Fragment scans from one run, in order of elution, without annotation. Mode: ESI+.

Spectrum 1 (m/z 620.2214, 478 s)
119.0601 47
135.0466 49
163.0386 790
164.0427 57
178.0627 41
181.0424 61
198.1007 54
207.0634 41
215.1002 50
235.2489 52
243.1038 41
261.1027 119
279.1226 999
280.1210 139
281.1484 56
307.0561 39
325.0913 178
326.0055 44
339.0842 48
382.3609 62
442.2444 40

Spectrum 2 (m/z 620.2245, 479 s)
159.0778 32
163.0368 638
164.0374 90
164.0635 49
164.1480 33
165.0970 46
177.0566 56
181.0546 35
181.0928 47
243.1023 45
261.1093 110
279.1220 999
280.1243 157
281.1454 78
307.0812 46
325.0901 110
355.1164 32
580.4578 32
606.3004 32

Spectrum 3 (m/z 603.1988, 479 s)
89.0382 29
135.0434 27
137.0555 21
157.1043 23
163.0397 999
164.0416 72
177.0556 33
181.0564 67
215.1039 41
243.1009 136
261.1108 181
262.1197 49
279.1207 893
280.1293 115
281.1395 26
307.0776 45
325.0887 101
326.0911 29
410.1815 23
425.2106 27

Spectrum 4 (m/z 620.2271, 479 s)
127.0394 46
145.0202 62
163.0393 764
164.0407 53
173.1451 48
177.0550 66
238.0873 54
243.1038 103
261.1143 96
279.1253 999
280.1257 222
307.0818 64
324.9350 55
325.0927 157
403.4967 50
562.3265 43

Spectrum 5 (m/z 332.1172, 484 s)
93.0691 117
95.0485 302
97.0287 999
113.0593 234
121.0636 209
129.0098 185
149.0592 235
169.0992 115
185.0360 207
187.1132 125
197.0968 155
201.0678 326
203.0526 242
215.1057 283
225.0930 114
233.1169 201
243.0972 159
261.1128 214
269.0950 114
279.0757 157
297.0833 210
315.0984 277

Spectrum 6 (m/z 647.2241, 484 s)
175.0383 31
177.0559 37
207.0660 356
208.0713 41
209.0698 25
243.1085 36
261.1158 153
262.1143 31
262.1618 40
279.1205 172
281.1275 23
315.0993 999
316.0972 90
317.0945 240
318.1071 75
332.1218 124
332.2136 57
333.1150 27
333.1716 31
334.1119 57
369.1253 27

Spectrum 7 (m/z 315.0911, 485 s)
67.0528 76
93.0690 203
95.0502 188
97.0288 999
105.0694 160
107.0481 92
111.0432 164
113.0599 144
119.0865 72
121.0649 154
129.0077 140
147.0795 73
149.0581 237
159.1162 70
169.1024 102
185.0362 147
187.1117 120
197.0951 161
201.0668 171
203.0491 93
215.1074 186
243.0987 74

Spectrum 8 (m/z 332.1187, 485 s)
95.0483 157
97.0280 999
113.0592 173
121.0640 121
129.0101 179
149.0612 147
165.0905 95
185.0367 194
187.1116 112
197.0990 102
201.0655 255
203.0499 184
215.1075 283
233.1186 93
243.1017 143
251.0818 107
261.1121 229
269.0948 171
279.0753 122
297.0887 230
299.0862 92
315.0987 136

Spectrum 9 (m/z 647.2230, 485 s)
175.0379 37
177.0502 28
207.0658 552
208.0694 42
243.0938 20
261.1116 203
262.1115 35
279.1236 163
280.1256 25
315.0988 999
316.1035 156
317.0964 274
318.0976 43
332.1248 105
333.1327 33
334.1462 27
369.1119 43
369.1612 24
370.1146 23

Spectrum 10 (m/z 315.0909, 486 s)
69.0341 80
79.0526 72
93.0699 161
95.0487 136
97.0277 999
105.0699 91
107.0493 115
111.0431 135
113.0595 143
119.0855 80
121.0646 163
129.0092 144
149.0589 118
157.0397 73
159.1155 84
185.0367 124
187.1130 100
197.0943 122
201.0670 105
203.0490 110
215.1073 192
243.1035 83

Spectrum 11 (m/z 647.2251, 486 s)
175.0385 49
207.0651 760
208.0691 82
233.1313 21
261.1098 271
262.1191 66
279.1215 255
280.1300 42
315.1003 999
316.0996 185
317.0959 362
318.0992 68
332.1223 180
333.1335 24
334.1243 42
351.1267 30
369.1142 39

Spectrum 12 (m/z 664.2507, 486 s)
163.0363 53
163.0648 37
175.0384 52
177.0545 24
207.0656 999
208.0742 109
215.1123 24
243.1074 49
261.1113 245
262.1129 41
279.1226 373
280.1222 106
315.1024 25
322.0538 27
369.1131 122
370.1135 32
480.0946 33

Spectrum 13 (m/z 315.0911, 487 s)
69.0337 90
93.0699 143
95.0499 116
97.0284 999
105.0703 97
107.0472 97
111.0435 160
113.0594 185
119.0851 72
121.0653 196
129.0101 129
147.0846 69
149.0606 121
159.1185 75
165.0903 79
169.0998 93
185.0364 138
187.1108 150
197.0948 120
201.0693 101
203.0468 111
215.1067 194

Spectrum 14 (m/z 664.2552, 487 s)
163.0394 29
175.0343 25
177.0540 29
207.0656 999
208.0690 186
261.1134 246
262.1092 40
262.1434 37
263.1335 25
279.1202 498
280.1266 90
316.1136 24
369.1143 119
370.1183 43
497.1472 22
508.1321 33
508.6609 34
611.9369 22

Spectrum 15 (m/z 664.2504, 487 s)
121.0739 24
147.1040 21
163.0356 48
175.0387 37
207.0636 999
208.0695 144
209.0707 29
261.1115 372
262.1188 45
279.1247 413
280.1267 73
315.1037 26
325.0464 22
351.1362 32
369.1209 64
370.0930 26
411.0814 26

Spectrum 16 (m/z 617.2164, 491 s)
145.0359 32
177.0544 999
177.1356 32
178.0552 84
179.0578 52
243.1068 45
261.1133 432
262.1151 83
279.1223 240
280.1306 50
321.1012 37
339.1183 100
340.1081 30

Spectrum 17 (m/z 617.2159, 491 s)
145.0338 42
177.0547 999
178.0606 99
260.1012 23
261.1129 408
262.1163 59
279.1230 245
280.1246 33
321.1054 22
339.1051 131

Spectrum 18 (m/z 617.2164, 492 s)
117.0339 23
145.0333 27
177.0549 999
178.0580 144
243.0994 55
261.1111 507
262.1137 88
279.1234 272
280.1240 39
321.0994 23
339.1050 78

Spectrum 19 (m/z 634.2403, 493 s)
145.0318 27
163.0802 32
177.0549 999
178.0547 63
195.0649 22
243.1123 25
259.1044 33
261.1100 456
262.1146 109
279.1208 564
280.1249 112
280.1630 38
317.0936 27
321.0958 22
339.1054 185
340.1272 47

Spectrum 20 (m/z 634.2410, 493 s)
145.0303 56
177.0535 999
178.0636 132
243.0931 39
261.1146 345
262.1147 52
279.1217 390
280.1243 66
317.1046 28
339.1079 90
340.1088 34

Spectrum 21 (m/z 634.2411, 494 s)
129.0920 22
145.0281 43
146.0381 25
177.0544 999
178.0576 75
243.0956 25
261.1141 246
262.1142 76
279.1212 387
280.1260 97
317.1002 24
321.0928 30
339.1083 56
340.1064 36

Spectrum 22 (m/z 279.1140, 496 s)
93.0699 111
97.0284 523
105.0684 99
117.0701 179
119.0846 191
145.0981 104
146.0729 143
147.0806 524
148.0859 107
149.0578 999
159.1131 185
165.0915 163
169.1023 205
182.0747 102
185.0974 123
187.1095 184
197.0941 346
200.0944 97
213.0855 92
215.1093 245
225.0952 200
243.1052 387

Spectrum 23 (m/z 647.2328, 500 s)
175.0430 37
177.0507 58
206.0484 42
207.0639 999
208.0662 106
229.0914 40
261.1107 290
279.1226 174
280.1209 48
315.0883 45
316.0952 36
321.1983 38
351.0998 71
369.1158 105

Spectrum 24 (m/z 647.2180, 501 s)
119.0464 42
147.0436 37
163.0511 45
163.0889 42
175.0430 51
177.0566 82
205.0479 41
207.0662 999
208.0668 205
261.1154 231
261.1939 38
279.1184 262
280.1280 64
281.1572 43
290.0100 48
351.1501 55
369.1196 107
473.1682 37

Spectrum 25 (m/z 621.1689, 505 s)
145.0259 45
163.0415 31
177.0546 999
178.0562 102
207.0736 35
247.0500 52
279.1250 60
303.1043 36
311.1039 84
343.1068 31
353.0876 130
354.0884 64
354.1704 43
427.1265 48

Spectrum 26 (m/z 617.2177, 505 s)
145.0243 58
177.0543 999
178.0559 105
195.0681 23
197.0974 25
215.1738 23
243.0984 35
261.1121 256
262.1173 104
277.1048 23
279.1213 303
280.1187 42
321.1051 22
322.0971 21
322.1301 29
339.1022 166
340.1140 27
361.1812 25

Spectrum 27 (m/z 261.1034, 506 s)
79.0538 179
91.0534 249
97.0271 250
105.0692 430
107.0845 134
111.0430 150
117.0718 380
118.0769 302
119.0829 517
121.0646 176
131.0502 219
143.0865 199
145.0638 273
146.0713 999
147.0745 166
149.0589 171
154.0795 147
159.1174 150
163.0722 138
164.0809 152
169.1023 276
197.0952 192

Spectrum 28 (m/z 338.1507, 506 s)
97.0275 263
119.0833 194
131.0840 112
135.0803 107
145.0647 155
146.0714 363
147.0762 130
149.0597 152
159.1172 143
163.0740 295
164.0835 532
165.0890 214
169.0995 249
171.1154 165
187.1143 138
197.0964 384
199.1138 162
215.1056 466
225.0909 213
243.1001 579
261.1111 999
262.1119 225

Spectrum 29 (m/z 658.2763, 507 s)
177.0637 35
243.1042 36
244.1176 35
261.1118 999
262.1190 141
289.1448 26
321.1321 868
321.2575 33
322.1330 187
338.1553 134
339.1717 25
383.1565 29

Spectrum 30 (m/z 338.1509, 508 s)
97.0282 224
105.0686 191
119.0838 155
121.0631 139
137.0597 131
145.0653 146
146.0739 404
149.0602 130
163.0742 358
164.0826 642
165.0891 166
169.1015 220
171.1165 126
187.1087 201
197.0963 441
199.1153 142
215.1060 387
225.0910 242
243.1007 524
244.1078 208
261.1107 999
262.1134 217

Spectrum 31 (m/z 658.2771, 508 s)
109.0340 26
149.0728 32
207.0569 34
243.1093 47
261.1103 999
261.2319 31
262.1189 182
263.1180 28
321.1335 816
322.1360 188
324.1431 24
338.1589 140
339.1713 33

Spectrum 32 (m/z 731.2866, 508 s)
207.0642 999
208.0651 105
209.0841 60
225.0712 162
369.1234 245
668.1818 53

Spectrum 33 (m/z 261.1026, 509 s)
79.0545 132
91.0547 152
93.0667 162
97.0277 387
105.0718 242
117.0683 376
118.0774 389
119.0843 527
121.0633 205
129.0678 190
131.0838 118
145.0624 351
146.0707 999
149.0656 117
154.0776 178
156.0928 118
164.0880 171
169.1006 334
170.1046 116
179.0819 105
182.0712 144
197.0995 191

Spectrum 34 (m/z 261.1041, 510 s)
91.0564 192
97.0303 192
105.0716 406
107.0492 132
117.0699 474
118.0768 367
119.0865 524
129.0829 187
131.0489 137
131.0816 202
141.0662 163
143.0851 165
145.0639 286
146.0724 999
149.0609 149
154.0791 142
155.0834 173
156.0907 169
159.1165 134
164.0805 224
169.1044 298
197.0948 210

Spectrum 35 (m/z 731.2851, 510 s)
137.0641 66
151.0907 69
175.0404 82
192.1540 52
207.0652 999
208.0736 193
225.0769 195
226.0748 52
267.1067 48
287.0348 72
369.1320 94
370.1158 108

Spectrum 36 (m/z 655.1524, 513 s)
99.0427 38
145.0569 35
177.0550 999
177.1371 42
178.0583 159
195.0860 57
213.0876 44
317.0647 113
318.0643 58
321.1005 123
322.1021 41
339.1118 211
340.1610 44

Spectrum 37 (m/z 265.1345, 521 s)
79.0543 101
83.0501 369
91.0571 78
93.0686 117
97.0294 84
105.0695 186
107.0868 376
109.0611 65
111.0490 59
117.0700 127
119.0864 109
121.0677 93
121.0999 168
122.1013 60
131.0865 111
133.0674 81
135.0809 73
141.0712 84
147.0773 105
149.0963 999
150.1000 254
159.1207 63

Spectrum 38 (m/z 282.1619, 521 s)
69.0343 39
83.0480 332
93.0712 63
105.0703 62
107.0855 169
108.0955 49
119.0915 98
131.0844 61
133.0658 58
133.0997 64
135.0791 110
136.0893 43
143.0875 77
149.0953 999
150.0988 163
163.0698 59
173.0589 72
187.1036 57
201.1258 107
202.1250 41
211.1140 49
247.1321 146

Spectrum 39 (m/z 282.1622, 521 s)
83.0498 337
97.0298 85
105.0665 114
107.0856 155
111.0472 65
117.0697 55
119.0831 55
121.0610 51
131.0839 65
135.0829 54
145.0640 80
145.0987 43
149.0592 61
149.0963 999
150.0995 210
163.0738 50
173.0602 102
183.1163 63
187.1060 49
201.1227 97
229.1198 56
247.1348 148

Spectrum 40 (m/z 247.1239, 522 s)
67.0529 85
79.0564 48
83.0495 234
91.0546 138
97.0263 62
105.0705 131
107.0852 214
108.0887 55
111.0417 71
121.0665 82
121.0998 55
129.0686 51
131.0822 68
135.0812 135
136.0845 69
143.0901 60
145.0654 64
149.0959 999
150.1016 150
159.0857 60
168.0929 52
187.1088 49

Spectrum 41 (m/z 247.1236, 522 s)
79.0533 67
81.0706 88
83.0484 332
91.0551 158
93.0690 120
95.0495 51
105.0705 130
107.0849 310
108.0556 54
111.0409 70
119.0853 104
121.0628 57
121.1019 50
131.0853 102
135.0788 147
136.0859 64
145.0663 67
149.0958 999
150.1012 146
163.0777 49
173.0627 78
183.1184 51

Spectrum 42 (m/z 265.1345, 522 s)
67.0530 67
79.0548 109
81.0691 75
83.0485 468
91.0554 164
93.0689 125
97.0280 65
105.0698 137
107.0486 100
107.0867 315
117.0695 111
119.0854 130
121.0670 67
121.0982 119
131.0863 121
135.0818 215
145.0640 75
147.0803 84
149.0962 999
150.1029 137
173.0563 71
201.1231 98

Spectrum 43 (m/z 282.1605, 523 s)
79.0574 39
83.0488 305
93.0701 78
105.0704 50
107.0863 195
111.0429 43
119.0847 65
121.0998 82
133.0652 62
135.0790 82
136.0848 43
139.0361 53
147.0781 69
149.0942 999
150.0990 98
159.1126 67
169.1129 41
185.0957 37
187.1044 63
201.1260 93
229.1192 67
247.1290 132

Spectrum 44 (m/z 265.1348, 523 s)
67.0526 76
79.0571 91
83.0486 389
91.0557 110
93.0685 126
97.0276 78
105.0710 152
107.0497 82
107.0855 329
109.0632 66
111.0459 72
117.0714 84
121.1015 91
131.0837 67
133.0633 76
135.0792 127
136.0830 70
143.0837 66
145.0617 60
149.0962 999
150.1015 105
173.0578 74

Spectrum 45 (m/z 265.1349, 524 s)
67.0528 97
79.0517 155
83.0490 418
91.0554 130
93.0687 75
105.0716 121
107.0859 231
109.0652 73
111.0443 72
117.0714 110
119.0858 122
121.0655 71
121.0987 132
131.0827 112
133.0626 90
133.1026 70
135.0793 112
149.0966 999
150.1022 185
159.0772 87
159.1162 70
201.1297 90

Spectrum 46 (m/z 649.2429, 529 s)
177.0473 56
207.0650 999
208.0699 182
261.1207 84
263.1247 49
279.1223 236
280.1198 74
281.1379 487
282.1325 83
339.0964 50
351.1042 54
369.1110 163

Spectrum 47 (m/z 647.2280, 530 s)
147.0410 39
175.0392 44
177.0500 35
185.1028 25
191.0880 27
207.0639 999
208.0709 105
209.0653 28
218.1398 25
261.1093 60
263.1494 47
279.1224 230
280.1214 86
281.1384 147
351.1056 34
369.1216 131

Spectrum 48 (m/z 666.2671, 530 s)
177.0530 73
207.0639 999
208.0641 284
261.1217 45
264.1745 57
279.1213 190
280.1181 145
281.1406 436
282.1351 69
283.1889 54
369.1205 203
369.1815 68
370.1254 97
435.7338 49

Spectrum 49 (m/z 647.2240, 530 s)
119.0424 24
127.0604 28
137.0535 23
147.0408 29
175.0350 41
177.0522 47
207.0647 999
208.0677 213
209.0872 32
243.1024 75
244.1109 29
253.1105 21
261.1092 71
263.1299 40
279.1238 399
280.1313 51
281.1388 142
291.7083 29
351.1223 31
369.1200 106
370.1221 26
370.1615 27

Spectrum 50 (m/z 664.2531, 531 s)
175.0380 58
179.0732 30
207.0637 999
208.0661 159
209.0674 21
215.1035 23
243.1229 25
259.0937 36
263.1202 31
279.1200 366
280.1264 66
281.1368 115
351.1075 29
369.1147 99
370.1106 21

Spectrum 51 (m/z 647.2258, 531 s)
165.0868 21
175.0383 26
207.0653 999
208.0692 102
243.1062 41
244.1040 22
261.1115 34
279.1219 262
280.1244 45
281.1389 76
351.1053 42
369.1184 112
369.1921 26
370.1176 26

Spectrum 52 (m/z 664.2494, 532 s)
175.0392 27
207.0659 999
208.0756 54
215.1836 22
243.0760 22
261.1169 46
279.1206 385
280.1293 72
281.1388 46
343.1133 23
352.4054 27
369.1167 151
370.1169 33

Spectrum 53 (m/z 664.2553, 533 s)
128.0775 29
163.0773 31
175.0429 77
207.0639 999
208.0673 137
218.9943 34
261.1204 51
279.1224 535
280.1270 86
351.1096 33
369.1110 153
370.1167 66

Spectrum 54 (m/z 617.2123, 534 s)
145.0317 80
177.0526 999
178.0556 122
195.0647 44
217.1249 40
225.0810 49
227.0960 58
261.1108 132
263.1237 85
279.1255 354
279.2562 44
280.1195 77
339.1139 97
565.2315 44

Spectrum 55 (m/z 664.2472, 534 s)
163.0381 39
175.0453 40
177.1003 38
207.0661 999
208.0674 80
209.0695 61
243.1015 34
261.1112 44
263.1314 50
279.1246 410
280.1308 142
351.1046 32
369.1250 112
370.1321 37

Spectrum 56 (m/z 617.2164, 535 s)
149.0598 21
177.0554 999
177.1347 24
178.0605 151
243.1147 41
261.1095 85
262.1109 34
263.1281 58
266.1407 20
279.1206 522
280.1208 59
281.1395 34
303.1138 23
321.1053 39
339.1091 81
340.1188 23

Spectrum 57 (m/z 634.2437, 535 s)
137.0554 54
145.0201 42
177.0555 999
178.0591 79
243.0947 64
261.1296 51
279.1219 540
279.2293 49
280.1306 71
281.1363 88
282.1743 38
315.1186 37
339.1093 165

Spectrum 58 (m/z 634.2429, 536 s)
137.0643 24
145.0252 45
176.0681 23
177.0555 999
178.0565 141
195.0660 28
207.0770 28
215.1084 31
243.0998 27
261.1127 72
263.1255 37
279.1226 542
280.1266 94
281.1385 103
321.1053 39
339.1134 153
340.0975 24
340.1648 25

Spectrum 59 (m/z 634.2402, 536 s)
117.0656 27
137.0591 27
145.0231 45
163.0766 28
177.0554 999
178.0536 119
195.0602 38
215.1115 28
261.1158 76
279.1238 710
280.1285 71
281.1455 158
321.0892 23
339.1027 211
340.1154 55
341.1573 23
368.6687 36

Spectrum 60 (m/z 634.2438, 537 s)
145.0263 49
177.0556 999
178.0560 50
239.0731 22
251.1120 20
261.1165 45
279.1249 486
280.1339 70
281.1358 98
282.1448 29
321.0910 31
339.1057 162
339.2468 20
512.1887 20
555.2609 21

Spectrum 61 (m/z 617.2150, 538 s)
89.0358 21
117.0316 24
145.0301 46
177.0541 999
178.0576 161
179.0921 26
181.0554 23
215.1204 32
243.0983 29
261.1146 69
262.1084 22
263.1400 47
279.1201 415
280.1281 102
281.1393 140
321.0981 56
339.1073 107
567.3020 22

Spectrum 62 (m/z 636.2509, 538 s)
155.0894 45
177.0565 999
178.0579 170
191.0781 45
209.0992 45
261.1126 44
279.1249 281
280.1320 126
281.1361 359
282.1389 64
321.0994 84
339.1036 239
340.1128 117
407.8252 48
537.8382 59
596.1592 70

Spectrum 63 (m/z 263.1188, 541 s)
79.0539 177
81.0707 136
91.0543 250
93.0698 255
95.0855 273
97.0292 527
105.0696 710
107.0852 321
111.0428 261
119.0853 680
120.0902 206
123.0810 228
133.0651 270
135.0797 262
143.0853 196
147.0802 999
151.0763 151
156.0916 221
157.0999 229
171.1165 325
181.1002 173
199.1139 401

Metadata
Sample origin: Eremophila compacta
Acquired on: micrOTOF-Q II
Preparation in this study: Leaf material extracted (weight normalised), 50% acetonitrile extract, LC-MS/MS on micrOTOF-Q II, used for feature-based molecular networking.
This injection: material: leaf extract; setting: eremean; phylogenetic clade: h10
Data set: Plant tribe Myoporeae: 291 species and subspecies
